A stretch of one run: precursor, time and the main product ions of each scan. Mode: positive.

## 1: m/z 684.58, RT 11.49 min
413.23 ... 3
485.31 ... 11
569.35 ... 4
611.34 ... 4
641.37 ... 100
641.66 ... 7
642.28 ... 34
643.29 ... 7

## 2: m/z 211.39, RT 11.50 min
122.26 ... 7
126.38 ... 6
147.38 ... 4
151.37 ... 3
153.26 ... 14
156.62 ... 4
164.25 ... 5
166.44 ... 16
167.38 ... 4
168.62 ... 6
173.12 ... 5
178.13 ... 5
182.21 ... 15
183.30 ... 100
184.20 ... 4
185.01 ... 9
192.24 ... 9
193.28 ... 21
194.23 ... 29
195.09 ... 12
198.26 ... 9
199.76 ... 8

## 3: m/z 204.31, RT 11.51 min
119.51 ... 11
143.46 ... 24
145.88 ... 19
147.48 ... 33
158.45 ... 26
159.51 ... 15
162.10 ... 16
175.29 ... 12
177.40 ... 33
184.18 ... 12
185.33 ... 37
186.25 ... 30
187.22 ... 52
187.40 ... 28
188.30 ... 14
189.21 ... 100
189.46 ... 16
190.20 ... 11
192.15 ... 35
193.88 ... 27
196.13 ... 18
196.77 ... 27

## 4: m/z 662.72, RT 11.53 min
296.25 ... 6
314.22 ... 20
318.24 ... 4
349.23 ... 3
443.28 ... 4
461.31 ... 14
462.31 ... 4
501.30 ... 7
502.36 ... 4
519.36 ... 4
583.38 ... 4
601.40 ... 4
625.43 ... 4
626.38 ... 62
626.65 ... 4
627.34 ... 23
628.40 ... 5
643.43 ... 8
644.39 ... 100
644.69 ... 5
645.31 ... 31
646.36 ... 6

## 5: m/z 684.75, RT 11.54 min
413.21 ... 3
485.31 ... 10
569.36 ... 4
611.34 ... 6
641.40 ... 100
641.72 ... 19
642.23 ... 37
642.49 ... 7
643.27 ... 7

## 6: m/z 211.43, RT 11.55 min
112.38 ... 8
125.58 ... 8
138.41 ... 17
146.26 ... 17
153.32 ... 42
154.31 ... 7
155.40 ... 35
164.26 ... 17
165.34 ... 18
166.42 ... 26
173.19 ... 8
177.29 ... 15
177.95 ... 17
183.36 ... 100
183.55 ... 13
184.31 ... 21
191.15 ... 14
192.34 ... 14
193.29 ... 30
194.10 ... 58
195.09 ... 8
200.26 ... 16

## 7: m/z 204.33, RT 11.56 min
117.88 ... 10
133.63 ... 9
144.26 ... 9
147.45 ... 16
159.48 ... 12
160.26 ... 20
161.36 ... 35
162.05 ... 12
165.38 ... 10
173.23 ... 19
174.27 ... 20
175.46 ... 18
177.40 ... 16
184.33 ... 19
185.24 ... 23
186.22 ... 50
187.13 ... 100
188.22 ... 10
189.20 ... 41
191.26 ... 12
199.61 ... 7
200.01 ... 21

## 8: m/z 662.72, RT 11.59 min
296.28 ... 8
314.21 ... 20
315.23 ... 3
318.28 ... 6
443.31 ... 6
461.29 ... 15
462.27 ... 6
501.33 ... 15
502.32 ... 4
519.37 ... 5
583.40 ... 5
601.39 ... 5
625.40 ... 5
626.38 ... 69
627.35 ... 27
628.38 ... 5
643.44 ... 6
644.38 ... 100
645.33 ... 29
646.39 ... 5

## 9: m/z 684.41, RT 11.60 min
413.22 ... 3
485.34 ... 9
569.32 ... 4
611.35 ... 4
641.40 ... 100
641.67 ... 12
642.31 ... 35
642.55 ... 3
643.34 ... 9

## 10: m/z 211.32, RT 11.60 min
115.38 ... 3
127.43 ... 4
138.46 ... 29
155.42 ... 13
159.35 ... 10
162.64 ... 4
165.52 ... 3
166.37 ... 13
167.21 ... 9
168.25 ... 7
173.24 ... 4
177.51 ... 10
178.16 ... 4
181.41 ... 8
183.29 ... 100
184.46 ... 3
192.18 ... 9
193.35 ... 13
194.18 ... 9
195.12 ... 6
195.54 ... 7
196.24 ... 6

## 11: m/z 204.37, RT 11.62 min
125.63 ... 18
126.48 ... 12
131.59 ... 12
145.48 ... 18
147.38 ... 28
157.25 ... 16
158.38 ... 10
161.49 ... 29
167.26 ... 9
173.07 ... 27
174.47 ... 11
175.29 ... 31
176.14 ... 31
177.29 ... 52
178.01 ... 34
185.15 ... 26
186.26 ... 93
187.06 ... 81
188.20 ... 16
189.16 ... 100
192.88 ... 12
195.26 ... 32

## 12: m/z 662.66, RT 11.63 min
296.20 ... 8
314.29 ... 23
315.29 ... 3
318.27 ... 4
349.19 ... 3
443.30 ... 5
461.31 ... 18
501.29 ... 13
502.28 ... 3
519.34 ... 6
583.43 ... 5
625.32 ... 6
626.38 ... 68
627.34 ... 25
628.36 ... 5
643.44 ... 7
644.40 ... 100
644.68 ... 6
645.35 ... 31
646.33 ... 6

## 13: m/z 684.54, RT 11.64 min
485.33 ... 10
486.31 ... 3
569.37 ... 4
611.37 ... 5
641.39 ... 100
641.69 ... 19
642.25 ... 38
642.55 ... 4
643.29 ... 8

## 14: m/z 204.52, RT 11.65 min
109.63 ... 23
126.50 ... 8
133.25 ... 9
145.25 ... 6
146.62 ... 3
147.49 ... 17
157.32 ... 25
158.38 ... 3
160.25 ... 13
161.35 ... 8
166.01 ... 15
167.29 ... 6
168.39 ... 9
169.38 ... 3
173.23 ... 28
175.28 ... 8
177.17 ... 42
183.13 ... 10
185.20 ... 6
186.30 ... 61
187.18 ... 52
189.22 ... 100

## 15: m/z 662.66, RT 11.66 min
268.29 ... 4
296.20 ... 5
314.23 ... 22
443.29 ... 5
461.32 ... 13
501.34 ... 9
519.34 ... 4
583.41 ... 3
601.41 ... 3
625.45 ... 4
626.40 ... 61
627.36 ... 27
628.37 ... 4
643.36 ... 9
644.36 ... 100
645.34 ... 27
646.35 ... 4

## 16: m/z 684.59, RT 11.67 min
485.32 ... 7
569.30 ... 4
611.33 ... 4
641.36 ... 100
641.64 ... 10
642.29 ... 34
642.55 ... 3
643.31 ... 8

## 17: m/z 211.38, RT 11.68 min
138.75 ... 6
147.51 ... 12
150.38 ... 4
151.40 ... 22
153.49 ... 27
155.43 ... 42
155.66 ... 7
156.38 ... 22
166.34 ... 33
169.13 ... 17
173.23 ... 4
175.16 ... 16
176.50 ... 13
178.27 ... 6
180.38 ... 7
183.28 ... 100
192.23 ... 48
193.35 ... 14
194.29 ... 30
195.25 ... 4

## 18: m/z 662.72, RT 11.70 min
296.26 ... 6
314.24 ... 20
318.23 ... 4
349.25 ... 3
443.32 ... 5
461.32 ... 13
462.32 ... 5
501.32 ... 9
519.33 ... 6
583.41 ... 4
601.35 ... 4
625.39 ... 4
626.37 ... 60
626.66 ... 3
627.33 ... 29
628.37 ... 5
643.45 ... 7
644.37 ... 100
644.66 ... 7
645.33 ... 33
646.38 ... 6

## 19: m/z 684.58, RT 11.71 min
413.29 ... 3
485.34 ... 11
486.29 ... 3
569.36 ... 3
611.37 ... 7
641.41 ... 100
641.73 ... 17
642.27 ... 39
643.29 ... 8

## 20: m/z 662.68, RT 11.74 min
296.24 ... 7
314.27 ... 21
315.24 ... 5
318.24 ... 5
443.25 ... 6
461.29 ... 19
462.26 ... 4
501.33 ... 13
502.29 ... 4
519.36 ... 4
572.38 ... 5
583.36 ... 4
601.36 ... 4
625.41 ... 4
626.37 ... 71
627.36 ... 27
628.34 ... 8
643.39 ... 8
644.36 ... 100
644.61 ... 9
645.33 ... 39
646.34 ... 5

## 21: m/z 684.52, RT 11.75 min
413.22 ... 4
485.32 ... 9
569.33 ... 5
611.32 ... 4
641.39 ... 100
641.70 ... 14
642.27 ... 33
642.53 ... 4
643.30 ... 7

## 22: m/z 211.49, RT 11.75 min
125.63 ... 10
138.30 ... 6
150.25 ... 6
152.26 ... 4
153.25 ... 6
154.32 ... 3
155.44 ... 7
157.88 ... 8
161.38 ... 3
164.35 ... 6
166.41 ... 7
167.50 ... 3
178.05 ... 18
182.45 ... 9
183.36 ... 100
184.13 ... 13
187.63 ... 12
192.19 ... 20
193.24 ... 17
194.27 ... 16
195.13 ... 5
196.88 ... 5

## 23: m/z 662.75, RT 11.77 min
296.24 ... 5
314.25 ... 23
315.23 ... 4
318.26 ... 4
349.27 ... 4
443.26 ... 6
461.30 ... 15
462.30 ... 4
501.31 ... 10
519.36 ... 7
583.37 ... 4
601.37 ... 6
625.45 ... 4
626.39 ... 57
627.35 ... 24
628.37 ... 4
643.48 ... 5
644.38 ... 100
644.72 ... 6
645.34 ... 29
645.60 ... 4
646.37 ... 6

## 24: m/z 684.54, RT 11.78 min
485.33 ... 8
569.33 ... 3
611.36 ... 6
641.37 ... 100
641.69 ... 14
642.27 ... 38
642.53 ... 3
643.29 ... 9

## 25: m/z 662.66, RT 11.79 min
296.19 ... 5
314.23 ... 18
318.22 ... 3
443.29 ... 7
461.29 ... 11
462.28 ... 4
501.28 ... 11
502.31 ... 3
519.37 ... 3
601.31 ... 3
625.42 ... 4
626.36 ... 62
627.32 ... 26
628.36 ... 4
643.41 ... 7
644.38 ... 100
645.34 ... 32
646.34 ... 5

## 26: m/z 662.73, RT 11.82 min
296.22 ... 5
314.21 ... 18
318.26 ... 5
349.21 ... 4
443.27 ... 5
461.28 ... 13
501.29 ... 11
519.30 ... 8
583.30 ... 3
584.27 ... 5
601.29 ... 4
625.43 ... 3
626.39 ... 54
627.35 ... 25
628.37 ... 6
643.41 ... 8
644.37 ... 100
644.69 ... 5
645.33 ... 35
646.33 ... 7

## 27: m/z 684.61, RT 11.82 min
485.30 ... 10
486.29 ... 3
569.31 ... 5
611.37 ... 5
641.38 ... 100
641.67 ... 9
642.28 ... 38
643.27 ... 9

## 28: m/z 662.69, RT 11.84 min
296.28 ... 8
314.23 ... 17
318.12 ... 5
349.24 ... 4
443.30 ... 4
461.28 ... 12
501.33 ... 8
519.32 ... 3
583.34 ... 3
626.35 ... 62
627.33 ... 27
628.32 ... 7
643.38 ... 3
644.37 ... 100
645.38 ... 24
646.38 ... 7

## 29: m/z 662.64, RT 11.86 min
296.25 ... 6
314.26 ... 18
315.23 ... 3
318.24 ... 3
443.28 ... 6
461.31 ... 14
462.30 ... 4
501.31 ... 9
502.32 ... 3
519.31 ... 6
583.34 ... 3
601.41 ... 3
625.45 ... 4
626.37 ... 57
627.35 ... 26
628.35 ... 5
643.39 ... 10
644.36 ... 100
645.34 ... 30
646.32 ... 5

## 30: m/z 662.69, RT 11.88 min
296.28 ... 6
314.22 ... 18
318.18 ... 5
443.24 ... 8
461.28 ... 15
462.30 ... 4
501.31 ... 11
519.32 ... 5
583.36 ... 3
626.36 ... 52
627.34 ... 24
628.39 ... 8
643.37 ... 6
644.36 ... 100
645.33 ... 28

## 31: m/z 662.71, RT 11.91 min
296.21 ... 6
314.22 ... 23
318.26 ... 5
349.24 ... 3
443.30 ... 4
461.28 ... 15
462.31 ... 5
501.30 ... 12
519.33 ... 7
572.36 ... 4
583.31 ... 4
584.40 ... 4
601.36 ... 4
625.41 ... 5
626.37 ... 60
627.34 ... 25
628.42 ... 4
643.41 ... 5
644.35 ... 100
645.34 ... 32
646.40 ... 6

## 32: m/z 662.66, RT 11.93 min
242.29 ... 3
296.20 ... 6
314.23 ... 21
318.21 ... 4
349.20 ... 5
443.20 ... 4
461.32 ... 19
501.29 ... 12
502.28 ... 5
519.31 ... 7
583.41 ... 5
584.39 ... 4
601.36 ... 5
625.39 ... 3
626.36 ... 69
627.34 ... 29
628.38 ... 6
643.41 ... 10
644.38 ... 100
645.35 ... 36
646.35 ... 4

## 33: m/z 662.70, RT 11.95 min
296.20 ... 4
314.22 ... 15
318.21 ... 3
443.28 ... 3
461.28 ... 17
462.29 ... 4
501.37 ... 7
519.33 ... 5
583.32 ... 3
601.30 ... 5
625.40 ... 3
626.35 ... 53
627.34 ... 24
628.39 ... 6
643.42 ... 9
644.39 ... 100
645.39 ... 24
646.38 ... 4

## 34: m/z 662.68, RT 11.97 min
296.26 ... 6
314.23 ... 18
318.23 ... 6
443.25 ... 4
461.29 ... 13
462.32 ... 5
501.30 ... 12
502.27 ... 5
519.34 ... 3
583.30 ... 5
625.38 ... 6
626.37 ... 59
627.36 ... 22
628.33 ... 4
643.41 ... 10
644.36 ... 100
645.34 ... 35
646.33 ... 3

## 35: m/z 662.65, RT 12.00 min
296.24 ... 7
314.23 ... 20
318.23 ... 4
443.27 ... 5
461.30 ... 15
501.31 ... 11
502.28 ... 3
519.35 ... 8
601.41 ... 4
625.37 ... 3
626.39 ... 59
627.40 ... 23
628.34 ... 6
643.38 ... 6
644.37 ... 100
645.39 ... 31
646.33 ... 7

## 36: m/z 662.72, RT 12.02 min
296.24 ... 4
314.23 ... 25
318.21 ... 5
349.27 ... 3
443.30 ... 4
461.30 ... 14
462.31 ... 3
501.32 ... 12
502.36 ... 5
519.33 ... 5
572.28 ... 3
583.38 ... 6
601.35 ... 5
619.35 ... 3
626.36 ... 68
627.33 ... 35
628.41 ... 5
643.46 ... 11
644.38 ... 100
645.36 ... 33
646.35 ... 4

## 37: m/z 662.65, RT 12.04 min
242.22 ... 4
296.22 ... 8
314.25 ... 23
315.22 ... 4
318.20 ... 4
443.25 ... 5
461.30 ... 12
462.33 ... 3
501.31 ... 7
519.26 ... 9
583.34 ... 7
601.40 ... 3
625.39 ... 5
626.36 ... 60
627.32 ... 25
628.36 ... 6
643.42 ... 8
644.38 ... 100
645.38 ... 27
646.38 ... 4

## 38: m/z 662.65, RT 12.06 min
242.16 ... 3
296.22 ... 6
314.24 ... 17
315.19 ... 4
318.25 ... 4
443.29 ... 5
461.26 ... 11
501.32 ... 9
519.38 ... 3
572.21 ... 4
583.41 ... 4
625.32 ... 3
626.36 ... 59
627.35 ... 25
628.34 ... 4
643.42 ... 6
644.36 ... 100
645.33 ... 26
646.42 ... 3

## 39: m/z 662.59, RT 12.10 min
296.17 ... 4
314.26 ... 18
315.18 ... 3
318.24 ... 5
443.30 ... 5
461.27 ... 14
501.31 ... 9
519.35 ... 5
583.35 ... 4
601.28 ... 5
625.38 ... 4
626.33 ... 68
627.35 ... 28
628.31 ... 4
643.43 ... 8
644.36 ... 100
645.35 ... 32
646.34 ... 7

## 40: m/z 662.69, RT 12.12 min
242.24 ... 3
296.20 ... 6
314.20 ... 17
315.21 ... 4
318.29 ... 5
443.26 ... 5
461.28 ... 14
462.31 ... 4
501.34 ... 13
519.31 ... 5
583.34 ... 4
584.30 ... 4
601.31 ... 3
625.33 ... 5
626.36 ... 69
627.33 ... 29
628.33 ... 7
643.34 ... 7
644.38 ... 100
645.35 ... 37
646.36 ... 5

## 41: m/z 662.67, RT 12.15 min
296.26 ... 4
314.22 ... 18
315.24 ... 3
318.25 ... 4
443.24 ... 4
461.28 ... 12
462.23 ... 4
501.30 ... 11
502.28 ... 5
519.30 ... 4
584.28 ... 3
601.44 ... 4
626.36 ... 63
627.36 ... 29
628.39 ... 4
643.37 ... 4
644.37 ... 100
645.37 ... 30
646.38 ... 5

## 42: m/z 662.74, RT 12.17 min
296.21 ... 6
314.25 ... 17
318.29 ... 4
443.28 ... 4
461.27 ... 11
462.26 ... 3
501.31 ... 8
502.29 ... 4
519.31 ... 5
601.38 ... 4
626.34 ... 50
627.33 ... 22
628.36 ... 5
643.41 ... 7
644.37 ... 100
645.35 ... 25
646.37 ... 5

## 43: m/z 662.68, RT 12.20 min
296.23 ... 6
314.24 ... 20
315.22 ... 4
443.28 ... 5
461.27 ... 12
501.34 ... 9
519.34 ... 6
572.32 ... 3
583.40 ... 3
625.40 ... 4
626.35 ... 63
627.33 ... 26
628.39 ... 6
643.43 ... 9
644.38 ... 100
645.34 ... 33
646.36 ... 6

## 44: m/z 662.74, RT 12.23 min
242.27 ... 4
296.21 ... 5
314.23 ... 16
443.29 ... 4
461.30 ... 15
501.31 ... 11
502.27 ... 3
519.32 ... 5
583.35 ... 4
601.32 ... 4
625.44 ... 4
626.39 ... 60
627.37 ... 29
628.35 ... 3
643.36 ... 8
644.36 ... 100
645.33 ... 31
646.34 ... 4

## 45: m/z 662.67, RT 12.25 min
296.17 ... 6
314.25 ... 16
318.22 ... 5
443.28 ... 7
461.33 ... 14
462.33 ... 4
501.30 ... 10
519.30 ... 5
601.38 ... 4
625.34 ... 5
626.35 ... 67
627.33 ... 30
628.28 ... 6
643.35 ... 11
644.37 ... 100
645.35 ... 31
646.38 ... 7

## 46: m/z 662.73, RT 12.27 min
296.22 ... 6
314.22 ... 16
315.17 ... 5
318.23 ... 6
443.28 ... 4
461.30 ... 15
501.25 ... 12
519.26 ... 4
572.30 ... 3
583.29 ... 3
601.32 ... 4
625.44 ... 4
626.38 ... 58
627.36 ... 27
628.38 ... 6
643.38 ... 6
644.36 ... 100
645.31 ... 36
646.35 ... 6

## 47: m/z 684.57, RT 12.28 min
485.27 ... 11
569.30 ... 4
641.35 ... 100
642.29 ... 38
643.34 ... 7

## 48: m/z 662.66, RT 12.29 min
296.22 ... 6
314.22 ... 20
318.23 ... 5
443.24 ... 4
461.28 ... 17
462.32 ... 3
501.32 ... 10
502.26 ... 3
519.26 ... 5
583.33 ... 4
601.35 ... 5
625.37 ... 4
626.34 ... 67
627.32 ... 28
628.42 ... 3
643.40 ... 8
644.37 ... 100
645.33 ... 29
646.34 ... 6

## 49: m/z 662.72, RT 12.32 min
296.18 ... 4
314.28 ... 20
318.21 ... 6
349.32 ... 3
443.30 ... 5
461.27 ... 13
501.30 ... 10
519.33 ... 4
583.31 ... 5
584.28 ... 3
601.31 ... 7
626.35 ... 66
627.34 ... 25
628.34 ... 8
643.45 ... 8
644.39 ... 100
645.36 ... 26
646.37 ... 5

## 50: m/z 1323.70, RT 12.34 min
418.12 ... 4
583.38 ... 12
601.51 ... 7
625.32 ... 7
643.26 ... 8
644.42 ... 26
660.38 ... 4
661.33 ... 28
662.38 ... 100
1258.51 ... 3

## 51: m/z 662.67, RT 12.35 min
296.21 ... 4
314.24 ... 19
318.20 ... 6
443.33 ... 4
461.26 ... 13
462.27 ... 5
501.35 ... 12
519.31 ... 5
583.41 ... 5
601.35 ... 4
625.39 ... 4
626.37 ... 66
627.34 ... 23
628.34 ... 4
643.44 ... 8
644.39 ... 100
645.34 ... 36
646.38 ... 6

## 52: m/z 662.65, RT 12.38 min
296.21 ... 8
314.22 ... 24
315.16 ... 5
318.22 ... 6
349.29 ... 3
443.28 ... 7
444.29 ... 3
461.30 ... 19
462.31 ... 4
501.27 ... 13
519.41 ... 6
583.33 ... 5
584.45 ... 3
601.34 ... 6
626.35 ... 78
627.32 ... 27
628.39 ... 8
643.39 ... 10
644.38 ... 100
645.34 ... 38
646.41 ... 6

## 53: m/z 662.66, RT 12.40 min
296.24 ... 6
314.25 ... 20
318.21 ... 5
461.28 ... 12
462.28 ... 4
501.33 ... 8
502.33 ... 3
519.26 ... 4
572.31 ... 3
583.35 ... 5
601.36 ... 5
625.37 ... 5
626.37 ... 54
627.36 ... 27
628.34 ... 4
643.41 ... 7
644.40 ... 100
645.40 ... 30
646.32 ... 4

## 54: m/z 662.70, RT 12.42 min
296.26 ... 5
314.24 ... 17
318.19 ... 4
443.27 ... 4
461.28 ... 11
462.25 ... 4
501.28 ... 7
519.31 ... 7
572.26 ... 3
583.43 ... 6
626.36 ... 57
627.37 ... 25
628.36 ... 6
643.43 ... 10
644.37 ... 100
645.32 ... 30
646.33 ... 6

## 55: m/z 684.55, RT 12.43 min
485.29 ... 10
569.30 ... 4
611.32 ... 5
641.35 ... 100
641.67 ... 7
642.28 ... 39
643.32 ... 9

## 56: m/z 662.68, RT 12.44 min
296.19 ... 7
314.20 ... 20
315.28 ... 4
318.24 ... 5
349.27 ... 3
443.24 ... 4
461.29 ... 13
462.25 ... 3
501.24 ... 7
502.33 ... 3
519.30 ... 5
583.33 ... 4
601.34 ... 6
602.32 ... 3
625.42 ... 7
626.35 ... 57
627.35 ... 21
628.34 ... 6
643.44 ... 8
644.35 ... 100
645.31 ... 37
646.33 ... 5

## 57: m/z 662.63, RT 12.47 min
296.21 ... 5
314.22 ... 21
315.28 ... 4
318.30 ... 5
443.21 ... 5
461.31 ... 16
501.28 ... 11
519.37 ... 4
583.38 ... 7
601.38 ... 3
625.45 ... 4
626.40 ... 51
627.36 ... 27
628.36 ... 5
643.41 ... 10
644.38 ... 100
645.36 ... 32

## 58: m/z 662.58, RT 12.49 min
296.17 ... 5
314.23 ... 22
315.27 ... 3
318.22 ... 6
443.23 ... 5
444.29 ... 3
461.28 ... 12
462.28 ... 4
501.32 ... 11
502.30 ... 3
519.30 ... 7
583.32 ... 4
625.38 ... 4
626.36 ... 50
627.41 ... 24
628.39 ... 4
643.36 ... 7
644.34 ... 100
645.33 ... 28
646.36 ... 7

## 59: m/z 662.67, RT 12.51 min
296.26 ... 7
314.22 ... 18
318.25 ... 4
349.17 ... 3
443.29 ... 4
461.25 ... 16
501.34 ... 9
502.36 ... 3
519.36 ... 6
583.40 ... 4
584.40 ... 4
601.39 ... 5
626.34 ... 58
627.38 ... 26
628.35 ... 5
643.38 ... 9
644.38 ... 100
645.35 ... 27
646.39 ... 6

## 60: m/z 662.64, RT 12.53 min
296.17 ... 5
314.20 ... 13
318.25 ... 5
443.26 ... 5
461.23 ... 14
462.29 ... 5
501.30 ... 9
519.28 ... 6
572.43 ... 3
583.32 ... 4
601.23 ... 4
625.44 ... 7
626.35 ... 55
627.35 ... 31
643.39 ... 15
644.37 ... 100
645.36 ... 28
646.37 ... 6

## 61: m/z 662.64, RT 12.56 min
296.26 ... 5
314.22 ... 24
318.20 ... 4
349.29 ... 4
443.26 ... 4
461.30 ... 13
501.27 ... 6
502.37 ... 3
519.34 ... 5
583.37 ... 3
625.35 ... 5
626.34 ... 62
627.35 ... 24
628.40 ... 3
643.37 ... 13
644.38 ... 100
645.34 ... 28
646.34 ... 5

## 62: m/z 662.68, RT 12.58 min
296.18 ... 6
314.26 ... 17
315.19 ... 3
318.22 ... 4
349.20 ... 5
443.28 ... 6
461.29 ... 14
462.29 ... 6
501.29 ... 10
502.29 ... 5
519.33 ... 5
601.40 ... 3
625.45 ... 5
626.38 ... 63
627.35 ... 23
628.40 ... 5
643.41 ... 15
644.35 ... 100
645.34 ... 30
646.36 ... 5

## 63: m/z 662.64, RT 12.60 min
242.26 ... 4
296.21 ... 4
314.24 ... 14
315.21 ... 4
318.30 ... 4
349.24 ... 3
443.29 ... 6
461.25 ... 12
501.24 ... 11
519.24 ... 6
583.31 ... 4
601.35 ... 3
625.32 ... 4
626.34 ... 54
627.36 ... 21
628.32 ... 5
643.41 ... 15
644.36 ... 100
645.34 ... 21
646.39 ... 7

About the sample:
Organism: Actinobacteria
Mass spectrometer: amaZon ETD
Preparation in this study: 1 L cultures in IPS-2 medium extracted with EtOAc or BuOH; 100 ug analysed by LC-MS/MS on amaZon ETD ion trap.
Extract: ethyl acetate
Method: amaZon ETD ion trap
Strain: CNQ027
Medium: IPS-2
Title: actinomycete CNQ796, CNQ027, CNP993, CNP994, CNT335, CNX449, CNX657 extracts
Keywords: actinobacteria
MassIVE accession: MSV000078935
